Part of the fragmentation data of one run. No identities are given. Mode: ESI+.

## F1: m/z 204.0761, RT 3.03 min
Vs (>50%): 178.0569
S (20-50%): 163.0434, 145.0303, 117.0296, 115.0142
M (5-20%): 204.0761, 190.0360, 187.0577, 162.0361, 161.0503, 161.0280, 160.0442, 159.0571, 147.0332, 146.0266, 144.0218, 141.0345, 138.0182, 134.0234, 123.0293, 122.0210, 116.0211

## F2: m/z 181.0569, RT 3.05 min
Vs (>50%): 181.0575, 139.0036, 111.0025
S (20-50%): 83.0019
M (5-20%): 164.0745, 162.0601, 140.0070, 139.0404, 136.0621, 135.0536, 122.0428, 121.0369, 120.0412, 112.0066, 107.0081, 96.9844, 91.0077
W (<5%): 137.0695, 135.0074, 115.0138, 109.0234, 93.0242

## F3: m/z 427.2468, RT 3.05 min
Vs (>50%): 197.1017, 86.0497
S (20-50%): 203.1131
M (5-20%): 425.2009, 425.1708, 328.2085, 313.1396, 267.1311, 231.1479, 225.1010, 211.1195, 198.1038, 195.0599, 183.1207, 169.1021, 87.0534, 83.9973, 70.0138
W (<5%): 410.1557, 233.1431, 163.0052, 120.0401

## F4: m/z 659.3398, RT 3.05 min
Vs (>50%): 344.1703
S (20-50%): 659.3427, 657.3219, 657.2668, 345.1728, 227.0797, 169.0671, 120.0418
M (5-20%): 656.2879, 656.2390, 491.2481, 326.1570, 316.1504, 253.1103, 247.1070, 245.1079, 229.0945, 199.0813, 163.0069, 156.0436, 141.0671, 70.0151

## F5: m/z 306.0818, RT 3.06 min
Vs (>50%): 233.0461
S (20-50%): 234.0512
M (5-20%): 304.1727, 304.1374, 288.1057, 260.0726, 258.0945, 232.0390, 216.0402, 202.0603, 190.0570, 188.0426, 187.0602, 178.0574, 173.0535, 162.0231, 160.0438, 148.0421, 137.0257, 134.0237, 120.0422, 96.0000

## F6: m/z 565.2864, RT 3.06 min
Vs (>50%): 159.0593, 156.0441, 110.0297
S (20-50%): 565.2853, 155.0602
M (5-20%): 563.2527, 563.2066, 562.3079, 562.2203, 548.2608, 520.2629, 342.1443, 325.1171, 324.1302, 225.1353, 197.1020, 187.0584, 181.1413, 160.0629, 157.0476, 130.0266, 111.0331

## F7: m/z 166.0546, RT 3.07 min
Vs (>50%): 148.0415, 133.0154
S (20-50%): 166.0549, 124.0373, 109.0109
M (5-20%): 152.0616, 151.0290, 149.0451, 123.0050, 122.0213, 105.0155, 104.0067
W (<5%): 147.0343, 140.0358, 137.0356, 134.0201, 109.0352, 108.0023, 80.0015

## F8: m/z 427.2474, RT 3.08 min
Vs (>50%): 425.1695, 216.0980, 197.1022, 86.0498
S (20-50%): 425.1974, 183.1191, 154.0886, 120.0416
M (5-20%): 410.1830, 410.1497, 408.1417, 328.2086, 267.1280, 231.1477, 225.0998, 211.1173, 203.1137, 195.0600, 190.0583, 159.0327, 137.0238, 110.0301

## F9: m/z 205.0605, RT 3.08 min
Vs (>50%): 205.0611, 178.0573, 161.0460, 160.0430, 148.0410
S (20-50%): 188.0428, 176.0756, 176.0403, 162.0585, 158.0283, 147.0328, 146.0258, 145.0319, 136.0390, 134.0226, 133.0384, 133.0152, 132.0409, 123.0179, 122.0209, 115.0138, 108.9873

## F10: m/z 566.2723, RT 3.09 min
Vs (>50%): 566.2714, 159.0593, 156.0439, 110.0299
S (20-50%): 564.2264, 155.0594
M (5-20%): 564.3398, 563.2524, 563.2084, 548.2576, 520.2662, 342.1443, 325.1140, 324.1317, 296.1331, 197.1009, 187.0593, 181.1404, 160.0627, 157.0466, 120.0408, 86.0494

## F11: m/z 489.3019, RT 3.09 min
Vs (>50%): 489.3034
S (20-50%): 180.0726, 152.0733
M (5-20%): 487.2191, 486.2022, 390.2324, 256.0777, 235.1223, 231.1271, 227.1152, 209.1040, 195.0599, 189.0256, 183.1204, 177.0249, 163.0081, 137.0234, 136.0393, 120.0410, 110.0303, 86.0499, 84.0340

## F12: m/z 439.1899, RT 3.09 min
Vs (>50%): 439.1900, 120.0410
S (20-50%): 437.1973, 436.1766, 297.1449, 183.1187, 146.0249, 95.9998, 86.0499
M (5-20%): 422.1592, 420.1374, 244.0765, 229.1311, 217.0724, 211.1182, 188.0438, 166.0557, 150.0574, 148.0410, 137.0226, 136.0398, 80.9854

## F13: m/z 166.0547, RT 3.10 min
Vs (>50%): 148.0416
S (20-50%): 166.0554, 133.0155, 109.0105
M (5-20%): 151.0305, 149.0453, 124.0369, 122.0217, 110.0184, 105.0145, 104.0072
W (<5%): 147.0343, 140.0370, 134.0179, 123.0062, 122.0438, 120.0396, 120.0062, 103.0103, 94.0208, 80.0018

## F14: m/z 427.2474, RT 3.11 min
Vs (>50%): 86.0497
S (20-50%): 425.2002, 425.1686, 313.1392, 267.1308, 197.1013, 185.1001, 157.1013
M (5-20%): 424.1733, 408.1374, 298.1970, 281.1310, 235.1224, 231.0893, 216.0983, 203.1146, 195.0616, 183.1201, 163.0077, 154.0888, 120.0424, 80.9857

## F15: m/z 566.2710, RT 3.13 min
Vs (>50%): 566.2690, 159.0593, 156.0442, 110.0301
S (20-50%): 564.2260, 520.2643, 155.0598
M (5-20%): 564.3329, 563.3428, 563.2456, 548.2585, 521.2678, 342.1428, 325.1169, 324.1301, 296.1353, 231.0893, 197.1038, 160.0632, 136.0382, 120.0418, 86.0500

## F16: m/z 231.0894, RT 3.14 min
Vs (>50%): 231.0883, 215.0572
S (20-50%): 216.0633, 121.0370
M (5-20%): 229.1116, 217.0663, 214.0604, 201.0288, 199.0594, 190.0591, 190.0333, 189.0649, 188.0753, 187.0660, 186.0623, 174.0602, 174.0377, 173.0497, 162.0240, 160.0444, 146.0266, 108.0026

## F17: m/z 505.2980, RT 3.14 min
Vs (>50%): 505.2992, 152.0738
S (20-50%): 180.0731
M (5-20%): 406.2256, 209.1037, 183.1210, 153.0772, 141.0306, 70.0139
W (<5%): 503.1963, 502.1912, 410.2590, 407.2283, 360.2187, 328.2099, 240.1507, 211.1182, 181.0756, 155.0481, 86.0498, 83.0019, 80.9857

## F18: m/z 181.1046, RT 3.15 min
Vs (>50%): 139.0504, 138.0428
M (5-20%): 181.1054, 140.0534, 137.0359, 123.0278, 111.0503, 110.0430, 109.0348, 95.0154
W (<5%): 162.0596, 141.0231, 139.0047, 125.0311

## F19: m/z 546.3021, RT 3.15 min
Vs (>50%): 546.3043
S (20-50%): 544.2434, 544.2043, 384.2430, 366.2317
M (5-20%): 543.2743, 543.2266, 386.2611, 385.2449, 368.2460, 313.1667, 260.1123, 207.0878, 195.0618, 177.0255, 163.0069, 147.0109, 137.0261, 136.0399, 120.0411, 110.0299, 86.0488

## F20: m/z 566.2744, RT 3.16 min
Vs (>50%): 566.2692, 564.2342, 159.0588, 156.0441, 110.0300
S (20-50%): 564.3346, 563.2650, 563.2058, 520.2631, 456.2076, 247.0975, 180.0731, 163.0062, 155.0595, 152.0734, 120.0407, 86.0487
M (5-20%): 548.2554, 390.1958, 231.0891, 184.0806, 136.0393

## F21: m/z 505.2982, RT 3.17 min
Vs (>50%): 505.2989, 152.0738
S (20-50%): 180.0730
M (5-20%): 503.2125, 406.2259, 211.1181, 209.1036, 183.1203, 153.0772, 141.0304, 70.0143
W (<5%): 502.2356, 502.1893, 395.1826, 360.2175, 328.2091, 216.0976, 181.0766, 161.0284, 95.9995, 83.0018, 80.9857

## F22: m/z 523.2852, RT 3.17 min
Vs (>50%): 227.0912, 110.0298
S (20-50%): 523.2812, 521.2973, 521.2006, 120.0414, 86.0497
M (5-20%): 520.3071, 520.2234, 520.1930, 434.2328, 235.1196, 233.1404, 228.0942, 209.0782, 188.0425, 163.0076, 156.0693, 136.0398, 121.0457, 98.0513, 80.9854

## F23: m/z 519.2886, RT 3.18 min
Vs (>50%): 120.0416
S (20-50%): 517.2215, 276.1169, 261.1039, 165.0704
M (5-20%): 516.2025, 278.1337, 277.1028, 259.0903, 242.1312, 233.1417, 227.0895, 197.1027, 180.0720, 163.0066, 152.0735, 137.0246, 136.0389, 121.0457, 110.0291, 101.0272, 86.0504

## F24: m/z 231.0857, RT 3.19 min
Vs (>50%): 216.0558, 215.0568, 188.0549, 175.0451
S (20-50%): 229.1123, 217.0587, 213.0695, 201.0285, 198.0409, 195.0537, 187.0678, 186.0628, 174.0610, 174.0353, 173.0528, 173.0316, 167.0548, 160.0435, 157.0325, 152.0284, 129.0323, 121.0375

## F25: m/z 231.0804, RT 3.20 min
Vs (>50%): 231.0808
S (20-50%): 216.0560, 215.0578, 201.0294, 198.0414, 188.0553, 174.0610, 160.0442
M (5-20%): 214.0615, 189.0548, 186.0631, 185.0676, 175.0447, 174.0387, 173.0299, 172.0441, 167.0535, 157.0334, 146.0255, 134.0239, 129.0320, 121.0361

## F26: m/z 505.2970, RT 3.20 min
Vs (>50%): 505.2982, 152.0732
S (20-50%): 503.2086, 180.0717
M (5-20%): 502.1968, 406.2268, 395.1807, 345.1574, 209.1033, 188.0452, 183.1218, 181.0730, 163.0078, 153.0759, 149.0742, 141.0306, 137.0239, 136.0393, 120.0410, 110.0293, 80.9853, 70.0135

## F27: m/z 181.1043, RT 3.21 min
Vs (>50%): 137.0349
S (20-50%): 152.0608, 138.0419
M (5-20%): 181.1047, 153.0655, 151.0529, 139.0505, 123.0161, 109.0348, 72.0299
W (<5%): 125.0336, 123.0521

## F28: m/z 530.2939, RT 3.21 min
Vs (>50%): 528.2081, 229.1320, 163.0076, 155.0489
S (20-50%): 527.2797, 527.2332, 527.1933, 177.0252, 156.0438, 127.0483, 120.0417, 110.0308, 86.0503
M (5-20%): 514.1859, 246.0925, 245.1072, 214.0850, 173.0611, 144.9939, 137.0255, 136.0400, 70.0134

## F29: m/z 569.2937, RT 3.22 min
Vs (>50%): 569.2950
S (20-50%): 567.2798, 567.2369, 566.2138, 216.0979, 152.0741
M (5-20%): 566.2784, 456.2108, 360.1820, 328.2126, 313.1680, 233.1068, 231.0914, 211.1178, 180.0719, 159.0571, 156.0453, 136.0385, 120.0411, 110.0297, 86.0488, 80.9852

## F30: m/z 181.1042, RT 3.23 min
Vs (>50%): 137.0348
S (20-50%): 181.1049, 152.0608, 139.0506, 138.0427
M (5-20%): 153.0663, 151.0543, 140.0543, 125.0329, 123.0165, 111.0497, 111.0151, 109.0346, 95.0157, 72.0296
W (<5%): 179.0611, 150.0176, 135.0552, 124.0270, 122.0191, 119.0200, 110.0068

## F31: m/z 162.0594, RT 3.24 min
Vs (>50%): 162.0598, 120.0415
S (20-50%): 134.0241
M (5-20%): 160.0521, 147.0340, 146.0493, 146.0226, 144.0483, 134.0593, 133.0432, 133.0155, 121.0431, 119.0291, 118.0256, 116.0149, 115.0148, 106.0222, 94.0176, 92.0042, 91.0083, 79.0053
W (<5%): 93.0215

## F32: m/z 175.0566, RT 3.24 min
Vs (>50%): 175.0575, 148.0411, 147.0584, 146.0490, 145.0419, 134.0239, 133.0162, 132.0322, 130.0281
S (20-50%): 160.0416, 156.0364, 149.0134, 147.0325, 134.0597, 131.0249, 120.0418, 120.0054, 118.0263, 117.0176, 107.0186, 103.0114, 98.9350

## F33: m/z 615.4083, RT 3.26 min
Vs (>50%): 371.2186, 282.1638, 201.0974, 183.0840
S (20-50%): 300.1763, 272.1431, 245.1645, 185.1007, 173.0984, 157.1010
M (5-20%): 613.2662, 484.3101, 466.2994, 385.2355, 372.2213, 367.2232, 343.2215, 284.1794, 283.1672, 171.0823, 86.0498, 72.0304

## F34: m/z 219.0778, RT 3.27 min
Vs (>50%): 219.0802, 204.0527, 176.0453, 174.0634, 161.0287, 160.0430
S (20-50%): 203.0318, 201.0763, 189.0277, 177.0551, 175.0486, 172.0458, 162.0591, 159.0512, 148.0406, 146.0267, 137.0355, 134.0238, 131.0464, 129.0329, 108.0040, 95.0051

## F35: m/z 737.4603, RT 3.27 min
Vs (>50%): 737.4604, 98.0526
S (20-50%): 735.3279, 735.2771, 606.3617, 395.2547, 338.2324, 245.0933, 239.1535, 211.1562
M (5-20%): 735.4487, 734.3770, 734.3082, 607.3608, 578.3635, 379.1509, 240.1606, 237.1382, 181.1405, 163.0074, 120.0414, 110.0291

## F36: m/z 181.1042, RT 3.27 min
Vs (>50%): 137.0338, 125.0325, 111.0136
S (20-50%): 181.1048, 152.0601, 123.0169, 110.0062
M (5-20%): 166.0815, 153.0649, 151.0540, 139.0510, 138.0409, 136.0766, 126.0363, 122.0588, 115.0127, 112.0168, 109.0331, 97.0329, 95.0178, 94.0200, 83.0120

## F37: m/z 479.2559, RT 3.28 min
Vs (>50%): 110.0299
S (20-50%): 477.2051, 476.2074, 225.1371, 157.0648, 120.0416
M (5-20%): 362.2078, 298.1233, 285.1525, 272.1107, 230.0996, 227.0917, 204.0769, 192.0755, 190.0609, 188.0438, 182.0885, 156.0445, 136.0398, 111.0316, 98.0527, 80.9859

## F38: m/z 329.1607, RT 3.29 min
Vs (>50%): 329.1624
S (20-50%): 327.1576, 327.1232, 147.0096, 137.0234
M (5-20%): 310.1318, 310.0926, 293.1373, 284.1137, 267.1223, 249.1070, 247.0934, 246.0925, 240.0825, 202.0610, 201.0669, 188.0439, 161.0278, 160.0421, 150.0594, 136.0389, 123.0058

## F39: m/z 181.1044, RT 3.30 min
Vs (>50%): 152.0612, 137.0348
S (20-50%): 151.0531, 125.0332, 111.0134
M (5-20%): 181.1057, 153.0657, 139.0488, 138.0392, 123.0171, 110.0075, 109.0342, 97.0315, 83.0142
W (<5%): 166.0813, 124.0271, 123.0536, 122.0214, 95.0164, 80.9971, 79.0060, 72.0307

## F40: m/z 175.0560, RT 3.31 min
Vs (>50%): 175.0572, 145.0422, 134.0227, 132.0324, 131.0347
S (20-50%): 160.0422, 159.0381, 158.0294, 148.0423, 147.0552, 146.0479, 133.0367, 133.0169, 130.0278, 120.0413
M (5-20%): 158.0614, 157.0426, 118.0264, 117.0185, 116.9437, 91.0101, 80.9851

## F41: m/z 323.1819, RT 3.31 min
Vs (>50%): 187.0701, 182.0880, 114.0144
S (20-50%): 321.1552, 321.1138, 309.1218, 308.1118, 306.1002, 296.1087, 294.1664, 280.1147, 280.0816, 248.0651, 207.0877, 202.0585, 173.0514, 138.0923, 120.0403, 95.9999, 80.9863
M (5-20%): 278.1015, 86.0504

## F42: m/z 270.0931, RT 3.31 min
Vs (>50%): 270.0942
S (20-50%): 268.1164, 268.0801, 233.1420, 228.0777, 226.0623, 213.0970, 198.0639, 187.0686, 186.0643
M (5-20%): 254.0965, 242.0952, 227.0688, 225.0829, 224.0859, 200.0464, 195.0614, 191.1283, 163.0088, 160.0450, 146.0258, 125.0323

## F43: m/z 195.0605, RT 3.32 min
Vs (>50%): 138.0303
S (20-50%): 195.0609, 110.0298
M (5-20%): 139.0333, 123.0044
W (<5%): 108.9980, 83.0135

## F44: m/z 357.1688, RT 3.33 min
Vs (>50%): 357.1709, 146.0255, 120.0414, 96.0000
S (20-50%): 355.1546, 166.0554
M (5-20%): 355.1919, 338.1250, 216.1134, 207.0882, 202.0582, 192.0382, 188.0444, 164.0390, 147.0296, 137.0247, 131.0091, 128.0115, 121.0451, 103.0111, 86.0494, 80.9853

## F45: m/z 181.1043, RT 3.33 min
Vs (>50%): 137.0349, 111.0144
M (5-20%): 181.1057, 166.0787, 165.0592, 152.0612, 151.0539, 139.0478, 138.0419, 135.0544, 125.0328, 112.0193, 111.0513, 91.0086, 83.0128
W (<5%): 162.0577, 161.0451, 147.0337, 122.0191, 110.0187, 110.0065, 105.0276

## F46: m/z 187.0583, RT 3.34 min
Vs (>50%): 187.0580, 118.0260
S (20-50%): 173.0531, 172.0452, 160.0426, 148.0427, 147.0336, 146.0260, 145.0386, 144.0458, 143.0408, 117.0170, 115.0122, 91.0081
M (5-20%): 174.0517, 162.0609, 159.0601, 158.0276, 146.0472, 142.0296, 133.0169, 130.0276

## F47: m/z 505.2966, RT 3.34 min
Vs (>50%): 505.2965, 235.1221
S (20-50%): 503.2088, 502.1940, 180.0733, 158.0850, 152.0739
M (5-20%): 411.2897, 406.2255, 366.2635, 263.1201, 253.1721, 244.0768, 236.1270, 233.1411, 217.0742, 195.0595, 168.0707, 163.0069, 137.0236, 86.0498, 70.0137

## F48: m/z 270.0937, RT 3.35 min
Vs (>50%): 268.1152
S (20-50%): 270.0948, 111.9983
M (5-20%): 268.0816, 254.0963, 228.0773, 226.0979, 226.0635, 224.0830, 214.0591, 212.0823, 212.0455, 210.0651, 198.0644, 195.0606, 188.0744, 187.0700, 186.0613, 146.0250, 144.0444, 139.9977, 93.9839

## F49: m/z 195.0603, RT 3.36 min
Vs (>50%): 138.0304
S (20-50%): 195.0605, 110.0298
M (5-20%): 139.0336, 123.0041, 83.0126
W (<5%): 183.0391, 108.9983

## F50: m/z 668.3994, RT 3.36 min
Vs (>50%): 425.1949, 397.1994, 86.0492
S (20-50%): 538.2869, 426.1982, 312.1053
M (5-20%): 666.3101, 665.3193, 665.2642, 539.2868, 510.2895, 398.2045, 313.1079, 284.1080, 227.1526, 199.1544, 163.0066, 120.0428
W (<5%): 651.3624, 244.1759, 241.0592, 110.0290

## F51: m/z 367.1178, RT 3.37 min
Vs (>50%): 163.0076
M (5-20%): 367.1231, 365.1728, 365.1415, 352.1041, 350.1266, 310.1189, 216.0764, 189.0476, 188.0807, 188.0416, 176.0412, 164.0117, 159.0609, 148.0408, 146.0256, 144.9932, 137.0252, 135.0073, 120.0410, 116.9933, 80.9862

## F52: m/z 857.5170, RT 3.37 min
Vs (>50%): 857.5178
M (5-20%): 855.4893, 855.4367, 855.3695, 855.3129, 854.4122, 854.3644, 163.0054
W (<5%): 842.3337, 744.4392, 726.4195, 490.2591, 319.1261, 318.1298, 290.1310, 227.0767, 205.0733, 188.0412, 184.0804, 136.0408, 120.0412, 110.0310

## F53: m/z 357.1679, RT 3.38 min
Vs (>50%): 357.1703, 355.1919, 355.1554, 146.0248, 120.0416, 96.0000
S (20-50%): 338.1278, 312.1451, 312.1084, 311.1212, 310.1282, 295.1261, 242.0993, 216.0789, 202.0612, 190.0594, 176.0428, 164.0375, 151.0443, 148.0418, 137.0249, 80.9856

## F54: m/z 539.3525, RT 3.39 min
Vs (>50%): 86.0497
S (20-50%): 409.2368, 381.2397, 296.1443
M (5-20%): 410.2397, 382.2429, 297.1474, 268.1470, 227.1518, 199.1544, 87.0531
W (<5%): 183.0475, 155.0488, 131.0807

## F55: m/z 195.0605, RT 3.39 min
Vs (>50%): 138.0302
S (20-50%): 195.0605, 110.0298
M (5-20%): 139.0335, 123.0036, 83.0134

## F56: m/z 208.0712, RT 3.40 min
Vs (>50%): 180.0734, 162.0602, 162.0238, 149.0730, 146.0254, 134.0589, 134.0233, 122.0214, 118.0256, 94.0206
S (20-50%): 190.0595, 178.0552, 163.0303, 150.0581, 144.0480, 132.0443, 120.0419, 120.0052, 108.0023, 106.0225, 91.0084, 82.0172

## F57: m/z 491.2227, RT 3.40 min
Vs (>50%): 329.1610
S (20-50%): 330.1646, 311.1493, 147.0095
M (5-20%): 489.1986, 312.1523, 293.1371, 267.1179, 249.1066, 219.1256
W (<5%): 488.2051, 331.1690, 294.1407, 265.1054, 251.1225, 245.1074, 221.1062, 158.0847, 149.0250, 148.0118, 137.0231, 131.0477

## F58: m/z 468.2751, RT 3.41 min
Vs (>50%): 172.0780
S (20-50%): 466.2190, 466.1809, 465.2218, 245.1074, 124.0466, 86.0501
M (5-20%): 450.1496, 216.0794, 215.0916, 202.0634, 195.0592, 190.0599, 183.0847, 180.0720, 173.0791, 156.0687, 155.0488, 137.0235, 120.0407, 110.0267, 70.0135

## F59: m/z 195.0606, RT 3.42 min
Vs (>50%): 138.0304
S (20-50%): 195.0610, 110.0297
M (5-20%): 139.0337, 123.0038, 83.0129
W (<5%): 108.9982

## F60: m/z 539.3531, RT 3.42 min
Vs (>50%): 86.0496
S (20-50%): 409.2372, 381.2397, 296.1448
M (5-20%): 537.2543, 536.3087, 536.2322, 410.2426, 382.2436, 282.0963, 268.1482, 245.1074, 227.1529, 199.1549, 197.1027, 190.0594, 186.0833, 183.0462, 155.0499, 136.0391, 120.0408, 80.9865

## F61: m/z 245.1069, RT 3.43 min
Vs (>50%): 245.1084, 229.0741
S (20-50%): 230.0814, 135.0551
M (5-20%): 228.0734, 216.0762, 213.0770, 202.0594, 201.0759, 200.0814, 198.0646, 188.0451, 187.0593, 176.0399, 174.0630, 172.0463, 170.0659, 162.0234, 160.0438, 147.0580, 146.0260, 122.0455

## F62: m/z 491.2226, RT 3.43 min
Vs (>50%): 329.1625
S (20-50%): 330.1651, 311.1499, 293.1381, 219.1253, 147.0102
M (5-20%): 489.2057, 488.2014, 312.1508, 294.1400, 220.1258, 207.0893, 179.0880, 172.0786, 161.0294, 158.0854, 148.0130, 137.0241, 136.0366, 120.0419, 110.0287, 86.0489

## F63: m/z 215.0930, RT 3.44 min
Vs (>50%): 172.0453, 111.0133, 105.0273
S (20-50%): 215.0950, 213.0802, 200.0421, 188.0778, 188.0427, 174.0605, 173.0538, 170.0644, 170.0300, 162.0598, 160.0435, 159.0345, 154.0320, 146.0265, 144.0461, 137.0356, 109.0355
M (5-20%): 185.0448, 148.0433

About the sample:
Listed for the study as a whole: Paenibacillus peoriae KCTC 3763, Pseudomonas fluorescens
MS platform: impact HD
Extract: 50% methanol in water
Time: day 1
Material: ground coffee culture extract
Study: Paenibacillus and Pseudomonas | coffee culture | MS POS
